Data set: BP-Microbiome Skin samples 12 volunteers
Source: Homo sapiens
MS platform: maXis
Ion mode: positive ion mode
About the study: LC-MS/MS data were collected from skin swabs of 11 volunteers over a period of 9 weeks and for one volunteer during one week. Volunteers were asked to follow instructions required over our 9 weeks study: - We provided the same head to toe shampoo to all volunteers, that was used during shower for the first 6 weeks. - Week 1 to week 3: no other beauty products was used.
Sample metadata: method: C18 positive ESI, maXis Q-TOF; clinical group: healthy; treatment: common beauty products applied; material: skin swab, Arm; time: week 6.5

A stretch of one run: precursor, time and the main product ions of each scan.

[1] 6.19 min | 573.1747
573.171 999
570.394 66
538.358 71
537.353 74
536.358 67
517.336 83
479.320 79
459.270 62
452.149 90
451.135 111
375.153 59
371.152 70
344.108 66
321.856 65
291.195 72
271.141 81
254.146 63
233.072 67
215.094 66
203.185 59
191.144 62
189.146 102
183.098 81
149.064 59
143.108 62
141.087 62
127.113 84
107.085 67

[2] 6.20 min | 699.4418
699.441 999
697.417 206
695.463 214
684.367 243
683.436 190
680.363 247
661.251 247
642.321 210
613.417 194
573.170 356
511.329 595
421.336 182
403.277 206
403.185 190
381.227 218
373.131 226
327.228 190
303.273 190
293.139 291
255.139 239
245.138 247
227.154 230
195.150 226
189.121 259
185.110 206
135.123 218
110.103 279
107.084 275

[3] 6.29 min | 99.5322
99.529 999
82.013 443

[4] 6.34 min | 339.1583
339.160 999
337.301 126
335.154 183
322.288 119
310.895 144
305.211 176
262.240 54
203.103 137
183.214 180
179.099 180
167.106 144
142.932 226
113.066 201
107.083 158
105.034 158

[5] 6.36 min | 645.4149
643.399 324
620.404 313
609.460 286
592.365 351
565.415 286
551.393 335
483.389 292
441.359 340
425.156 330
365.138 389
350.186 281
349.892 421
349.067 324
337.122 367
335.188 853
333.203 313
317.177 999
314.213 281
312.218 292
237.152 259
221.166 259
221.136 367
203.193 297
196.082 330
177.109 292
176.153 400
119.054 362
87.881 335

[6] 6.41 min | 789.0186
789.018 999
780.499 421
702.996 482
695.363 374
563.875 387
559.267 360
547.408 381
537.330 374
529.863 374
504.270 381
452.098 360
363.172 353
355.241 353
344.223 482
335.263 387
331.170 428
295.680 381
292.241 367
273.221 462
261.224 442
259.171 462
247.201 401
227.106 401
202.967 435
193.125 401
155.100 449
133.086 652
132.076 367

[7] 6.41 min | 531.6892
526.660 449
513.328 623
495.346 657
483.980 490
451.357 630
383.186 449
344.215 557
335.886 375
331.206 483
319.837 543
310.187 375
298.675 402
283.177 557
248.208 396
247.136 422
232.131 389
189.132 375
175.091 389
173.089 429
144.077 402
133.087 711
131.066 382
124.081 510
121.066 999
118.092 422
99.044 375
93.074 469
85.112 375

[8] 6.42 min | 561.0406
559.368 535
555.391 697
555.344 999
550.235 565
541.377 565
524.372 626
465.368 616
463.386 605
421.364 555
367.256 545
345.204 555
335.136 545
309.166 626
308.722 817
298.672 595
297.149 605
264.201 545
239.153 727
237.140 565
177.112 605
176.094 666
175.103 666
173.131 545
161.058 565
127.172 605
127.150 797
123.085 525
102.064 616

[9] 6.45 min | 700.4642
700.461 999
693.949 202
693.462 260
692.455 479
605.422 668
427.249 190
415.768 202
407.199 263
405.756 244
378.967 209
353.236 190
349.167 215
291.224 299
283.194 238
272.229 206
247.203 286
227.198 238
221.141 193
199.124 312
178.109 193
177.114 646
163.108 190
144.075 206
137.004 267
133.088 585
117.088 193
110.022 193
102.070 222

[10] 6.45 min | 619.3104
619.311 999
615.413 66
591.359 62
500.359 83
499.356 207
497.304 62
493.764 91
468.772 64
389.076 69
356.205 89
351.832 73
345.163 67
331.184 64
319.194 67
268.112 63
257.156 61
253.183 84
239.090 68
237.072 78
221.133 84
210.126 74
195.061 69
177.114 72
165.089 72
149.096 75
133.088 89
131.071 83
99.056 84

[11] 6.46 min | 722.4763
722.479 999
714.953 405
714.459 337
699.380 319
643.339 355
558.393 325
533.365 306
453.282 374
451.228 337
343.217 570
317.211 306
305.684 319
283.164 349
197.085 313
183.101 319
178.114 386
177.106 325
175.099 435
175.036 313
163.111 300
159.126 349
141.127 300
135.091 331
132.989 331
121.060 325
117.092 374
102.066 423
89.063 441

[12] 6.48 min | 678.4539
678.457 999
671.432 571
670.953 714
661.308 385
627.729 400
600.458 642
493.300 421
408.315 428
363.179 407
361.276 400
353.243 464
345.200 449
333.065 392
307.151 492
305.159 414
292.231 392
247.240 492
220.123 449
205.128 421
188.104 514
177.122 464
167.134 392
160.118 435
149.096 385
147.078 628
137.101 414
133.083 414
90.058 492

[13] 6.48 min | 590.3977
590.403 999
587.455 356
584.856 406
583.386 343
582.889 699
582.389 368
581.893 812
567.572 468
512.411 731
419.220 337
407.190 387
378.128 381
374.765 362
319.225 393
295.692 387
291.223 468
284.192 381
265.164 418
247.207 575
233.192 356
214.130 375
209.112 350
175.104 387
151.095 381
147.081 412
133.086 475
124.086 443
121.066 387

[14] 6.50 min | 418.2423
416.366 296
416.299 211
402.243 201
402.208 311
401.215 999
345.152 346
328.145 276
327.144 271
316.843 336
299.146 793
298.294 341
283.264 236
272.093 236
271.082 783
263.236 251
215.089 276
215.016 708
197.007 271
188.032 296
187.024 507
186.962 286
169.012 627
161.157 206
159.028 748
142.940 251
141.021 351
125.029 286
111.119 201

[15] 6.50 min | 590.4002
584.394 565
584.356 999
582.996 521
582.394 869
581.905 478
557.313 478
518.810 938
475.190 469
412.148 530
395.185 469
330.732 582
321.221 582
320.228 426
311.200 443
310.211 434
308.215 582
301.251 565
288.903 695
274.030 452
266.168 547
263.155 478
247.209 443
243.178 452
191.133 495
179.136 599
177.109 487
121.068 434
85.102 669

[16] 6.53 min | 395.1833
395.186 476
393.153 185
379.296 147
379.192 86
378.747 168
378.275 175
377.335 127
377.292 212
375.219 209
373.242 154
351.291 82
314.822 161
269.067 144
255.212 150
229.277 82
229.205 195
228.208 185
227.199 999
222.943 48
215.185 226
212.962 175
195.125 215
183.962 178
182.158 116
163.108 222

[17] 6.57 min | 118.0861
118.086 999

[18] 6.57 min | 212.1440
212.146 999
170.100 165
164.987 140
158.025 209
152.040 159
149.081 180
149.062 159
130.053 118
125.067 156
109.102 128
107.089 180
105.032 224
97.990 72
95.055 187

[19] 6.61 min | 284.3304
284.330 999
268.001 52
266.299 81
266.253 50
247.243 74
227.199 47
199.206 53
196.179 50
171.146 57
163.147 59
158.125 50
148.965 92
139.113 54
129.127 52
125.149 72
121.099 62
120.985 52
117.075 70
116.019 51
109.102 52
107.087 54
99.082 50
98.108 68
97.064 50
93.071 47
85.121 65
85.097 48
83.086 62

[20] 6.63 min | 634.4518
634.451 999
617.450 382
617.362 166
596.849 206
575.246 199
575.122 193
490.143 206
486.199 193
415.302 173
379.246 163
321.239 180
319.215 157
291.224 320
290.239 294
277.234 160
274.204 193
272.695 170
265.262 160
247.200 160
235.124 180
233.113 160
221.142 196
213.107 157
184.070 183
177.119 209
175.091 157
133.084 343
121.064 173

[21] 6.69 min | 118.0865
118.088 999
99.078 363

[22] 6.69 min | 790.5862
790.589 999
774.553 567
773.555 427
756.501 281
727.370 309
656.409 342
633.234 314
598.322 348
596.247 298
504.306 314
465.177 270
449.368 292
447.776 359
432.235 286
391.236 292
347.192 275
343.172 281
311.242 314
278.182 309
271.155 275
271.102 303
243.153 331
207.065 427
179.120 331
177.112 298
175.141 298
129.066 320
87.043 292

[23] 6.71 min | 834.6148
834.618 999
807.985 191
699.836 255
659.432 207
635.021 191
503.306 211
501.252 195
493.224 191
437.142 211
411.212 243
404.351 259
403.025 259
375.165 191
317.229 227
309.190 191
301.320 247
252.128 211
217.146 231
189.088 187
177.110 247
173.102 227
159.124 255
133.092 227
128.079 255
115.108 243
113.132 227
111.111 223
89.055 195

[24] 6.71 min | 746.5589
746.560 999
730.523 470
711.482 311
667.266 404
648.887 423
573.336 357
547.343 304
542.216 324
490.302 337
446.296 324
421.299 364
393.756 324
340.184 337
331.195 351
327.170 390
313.277 304
293.217 390
245.135 304
227.121 370
221.148 318
193.015 404
177.154 450
177.109 503
139.108 364
134.087 351
133.087 357
127.149 311
89.060 774

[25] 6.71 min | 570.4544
570.456 999
568.463 205
567.389 123
555.423 129
554.434 149
553.433 226
551.401 176
517.358 270
487.376 190
448.268 179
415.289 126
406.789 170
395.225 126
393.291 193
376.190 141
353.198 138
353.164 138
282.128 141
252.169 179
247.115 196
244.134 126
233.210 146
232.134 182
221.136 129
173.121 164
133.086 149
117.096 193
98.093 237

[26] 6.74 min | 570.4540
570.456 999
555.367 196
553.433 372
511.335 248
493.229 228
466.459 208
451.240 208
417.224 276
397.699 220
396.269 244
384.182 196
383.185 256
347.016 244
326.236 220
315.283 240
287.203 216
283.161 204
249.160 256
249.116 276
237.146 264
231.174 248
175.093 236
173.113 208
145.096 240
133.081 220
115.075 268
113.132 216
89.063 264

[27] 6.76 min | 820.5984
820.600 999
783.230 355
781.567 363
758.503 385
738.268 385
688.122 340
641.465 363
546.325 451
533.796 414
525.392 407
519.196 333
479.272 333
455.257 348
439.260 348
433.265 377
417.200 363
321.214 370
309.193 407
293.231 377
284.330 392
238.170 385
227.196 407
197.116 407
148.122 407
133.083 533
127.147 326
119.069 429
101.060 429

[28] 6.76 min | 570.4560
570.453 999
568.444 70
568.375 90
554.434 132
553.428 232
492.279 82
488.358 116
443.345 73
371.242 96
317.293 74
315.281 83
310.215 69
283.255 69
257.137 103
227.124 82
221.139 80
215.123 83
195.121 94
183.210 83
171.068 76
158.117 97
149.059 73
138.097 90
135.074 73
133.087 136
117.092 84
105.072 74
89.056 96

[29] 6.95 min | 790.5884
790.587 999
788.798 330
787.501 324
775.588 237
697.825 232
611.307 273
552.953 232
502.300 340
482.263 252
479.325 263
469.134 288
457.185 283
432.740 258
431.983 335
431.401 299
430.390 324
429.302 258
427.207 829
422.230 268
421.165 293
391.193 252
351.221 283
325.266 252
282.098 252
271.263 273
177.112 283
143.108 299
133.093 386

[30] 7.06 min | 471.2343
471.236 999
469.334 141
464.310 201
459.265 141
457.329 132
453.357 135
452.259 161
448.171 132
427.319 132
392.369 161
392.337 132
391.345 169
370.742 164
343.227 172
337.334 172
329.255 161
303.217 141
271.276 152
271.168 146
222.139 141
211.009 129
195.113 166
177.109 161
157.014 190
154.128 190
149.103 152
100.121 210
89.059 164

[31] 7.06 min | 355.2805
355.277 999
352.026 140
341.344 195
338.339 160
337.257 183
337.206 176
335.853 94
331.300 156
331.228 168
313.297 160
312.361 133
309.165 117
295.284 137
258.241 94
245.223 176
241.207 129
237.167 203
223.193 176
216.180 160
196.015 129
174.069 137
171.071 183
151.147 203
149.093 219
140.066 226
111.980 199
95.086 211
93.038 312

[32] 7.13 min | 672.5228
672.523 999
658.371 239
656.419 239
655.494 272
550.174 224
441.225 209
391.299 195
385.024 257
331.825 202
325.206 228
323.216 180
309.267 198
294.877 198
257.236 180
249.202 275
238.160 224
233.180 364
231.190 268
187.112 191
186.145 198
173.152 881
149.059 235
140.069 213
131.068 217
117.093 220
115.132 242
115.110 492
103.044 184

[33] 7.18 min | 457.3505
457.346 999
455.317 129
437.371 120
423.330 138
415.878 188
398.201 144
351.206 144
340.207 141
331.188 103
331.116 109
315.190 123
311.261 215
287.190 138
281.251 159
275.275 103
271.201 150
265.162 118
261.153 150
217.190 126
203.182 120
189.160 173
187.885 185
171.095 118
147.120 103
140.104 144
136.075 109
132.992 162
117.090 132

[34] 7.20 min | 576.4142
576.416 999
573.309 84
553.374 90
498.404 87
497.426 284
496.423 741
480.396 246
479.392 463
448.799 87
401.172 83
400.683 99
398.347 86
397.346 189
387.283 83
285.282 99
283.170 373
239.151 83
229.214 93
201.170 83
197.231 111
177.113 162
134.090 82
133.086 304
121.104 99
113.102 84
89.059 165
85.106 87
80.056 111

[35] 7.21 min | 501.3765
501.376 999
499.378 132
498.657 116
446.284 116
445.118 134
443.337 118
442.236 104
431.686 109
372.241 102
337.240 102
314.213 118
274.182 102
273.205 141
273.180 232
272.233 97
271.224 107
260.030 169
211.136 146
203.138 123
165.092 95
161.099 172
151.096 104
147.081 146
142.940 95
133.093 134
125.096 107
119.086 95
89.059 104

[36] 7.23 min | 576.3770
573.298 153
573.003 169
560.345 188
513.367 160
501.378 166
497.421 867
496.422 999
496.351 160
480.396 185
479.443 153
479.392 686
397.347 197
367.298 191
285.303 153
284.165 166
283.187 179
277.099 166
216.098 160
209.119 191
205.196 166
180.124 160
178.126 194
175.117 157
154.165 166
140.069 207
135.003 157
133.085 191
126.123 150

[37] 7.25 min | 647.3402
647.340 999
645.161 45
638.448 44
615.442 41
603.404 43
583.366 41
567.446 41
567.385 46
544.241 54
527.393 97
457.372 43
453.299 43
442.872 43
396.321 48
375.269 67
356.963 46
353.269 51
307.246 41
285.138 55
277.225 42
233.128 49
211.145 42
194.121 50
177.125 52
157.082 103
139.146 50
114.913 50
95.090 41

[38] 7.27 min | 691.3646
691.367 999
689.452 52
688.518 60
654.261 58
647.395 70
621.201 55
591.430 88
571.415 218
503.360 66
427.355 50
415.245 52
401.275 55
381.235 55
355.282 53
338.288 50
337.135 59
337.100 50
312.383 59
245.154 77
232.146 75
229.151 55
227.124 57
201.164 71
194.138 73
140.111 51
113.138 66
103.081 60
78.106 53

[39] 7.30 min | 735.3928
735.390 999
729.951 174
719.494 226
679.446 191
655.523 178
655.401 185
635.508 167
635.457 157
635.277 223
616.465 327
615.438 261
602.403 171
594.389 174
576.668 181
575.395 178
540.172 157
467.314 178
465.176 167
441.238 171
435.291 185
381.192 150
365.133 223
364.343 150
311.196 178
280.012 157
226.950 219
195.075 282
137.129 219

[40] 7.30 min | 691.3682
691.365 999
689.466 340
687.439 369
675.157 348
619.448 427
617.723 485
613.451 463
612.467 333
574.408 376
571.420 340
514.360 420
513.270 348
510.387 449
493.313 413
485.139 326
389.237 434
355.290 456
338.101 333
333.141 326
331.210 319
281.988 333
273.034 413
259.159 326
251.069 340
215.091 442
193.040 391
161.134 420
151.113 319

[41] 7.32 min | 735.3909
735.393 999
733.592 285
733.498 229
732.586 336
682.460 250
635.443 224
634.466 240
633.460 229
616.451 235
523.403 245
497.348 229
497.206 250
481.172 336
470.392 382
441.296 285
401.184 265
375.250 245
374.149 219
353.266 347
324.318 357
293.228 301
265.097 285
194.116 224
182.099 260
175.133 260
155.139 311
149.123 270
109.102 235

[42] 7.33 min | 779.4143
779.419 999
777.499 389
761.880 369
759.544 295
709.399 295
679.510 302
660.478 335
659.479 355
525.097 409
462.308 335
441.225 543
439.323 302
437.286 396
428.301 322
422.348 523
351.937 335
346.013 335
311.291 315
302.218 309
291.871 349
277.159 288
227.121 396
221.160 469
210.158 302
201.951 329
192.074 382
145.063 288
117.092 362

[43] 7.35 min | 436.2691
421.354 263
421.315 104
421.242 176
420.245 192
419.255 123
413.287 198
378.329 162
374.030 129
373.319 148
370.230 129
356.257 143
340.283 239
340.159 123
339.284 999
330.237 178
283.184 156
241.195 184
240.146 151
190.985 162
185.116 132
177.122 118
141.132 112
133.086 192
125.062 126
107.971 126
107.083 145
99.080 140
95.049 159

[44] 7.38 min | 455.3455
449.313 605
448.836 303
448.323 325
447.372 337
447.328 394
446.828 999
411.322 337
351.200 354
348.717 354
347.327 394
340.207 548
330.682 365
329.046 365
327.202 417
318.696 308
309.186 365
298.868 331
254.139 502
243.147 548
232.131 365
221.140 377
211.110 377
199.091 360
177.114 771
166.092 337
144.079 491
133.083 297
111.121 411

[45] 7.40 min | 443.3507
443.346 874
441.328 641
441.223 641
425.299 383
413.258 691
325.142 475
321.888 366
312.299 716
311.293 858
310.162 408
301.254 375
297.238 491
282.760 583
274.204 458
269.184 391
245.153 450
234.901 433
216.127 458
206.994 466
204.064 400
188.127 400
187.093 799
177.127 408
173.126 441
151.100 999
142.942 375
117.114 491
107.087 450

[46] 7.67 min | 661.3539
661.357 999
658.514 37
658.355 40
592.626 38
584.447 34
581.449 70
544.433 35
542.403 53
541.402 128
538.875 39
537.380 35
531.755 35
486.269 43
450.223 39
446.187 41
445.117 43
419.265 38
417.765 54
383.120 39
362.805 40
329.190 37
326.728 34
283.198 34
243.128 38
218.137 51
216.935 35
141.014 44
87.046 61

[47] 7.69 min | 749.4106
749.407 999
716.400 50
691.532 40
670.506 47
664.271 40
649.472 82
648.470 87
630.456 76
629.454 132
629.394 50
542.272 40
541.408 40
480.714 43
363.911 51
357.155 39
356.779 45
299.305 40
283.110 40
276.203 48
247.140 53
243.153 56
211.104 53
199.167 47
175.984 50
174.156 49
173.153 47
115.117 41
101.098 66

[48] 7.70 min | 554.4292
554.425 999
552.406 202
538.429 165
537.440 341
535.742 199
518.345 179
509.402 271
508.852 202
507.383 215
502.803 172
498.857 179
471.367 278
428.347 165
327.197 199
311.256 235
299.289 165
281.168 182
221.138 202
214.224 169
213.128 179
211.238 185
191.111 182
183.122 192
177.124 218
165.128 189
151.078 189
133.085 215
95.086 185

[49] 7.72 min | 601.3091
601.309 999
599.483 172
599.410 280
598.485 305
561.362 181
553.771 162
550.912 178
527.228 172
499.246 302
467.370 175
425.206 172
424.271 200
409.316 175
331.199 255
300.255 213
273.149 159
270.978 194
252.172 220
221.136 162
195.122 204
179.075 197
177.109 172
177.030 159
152.885 235
133.086 290
117.105 197
113.132 156
92.077 188

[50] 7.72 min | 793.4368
793.431 999
758.170 101
754.867 108
693.546 118
692.495 312
676.511 93
675.501 118
673.537 97
673.490 186
673.170 161
629.458 116
610.422 99
585.419 110
496.251 116
493.344 112
398.211 120
326.211 114
322.834 112
315.906 105
257.006 122
255.250 124
245.042 118
233.763 149
197.099 120
193.095 101
189.113 110
163.111 108
126.134 124

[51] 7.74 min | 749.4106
749.404 999
747.570 249
746.493 226
743.067 172
733.474 176
732.516 191
702.463 180
692.901 203
667.436 203
649.455 210
613.372 176
597.417 172
529.826 207
498.359 195
479.363 165
464.199 180
427.154 195
419.233 191
367.267 199
328.199 218
289.258 165
275.166 172
269.716 272
231.196 222
173.152 524
129.046 172
117.088 226
115.114 184
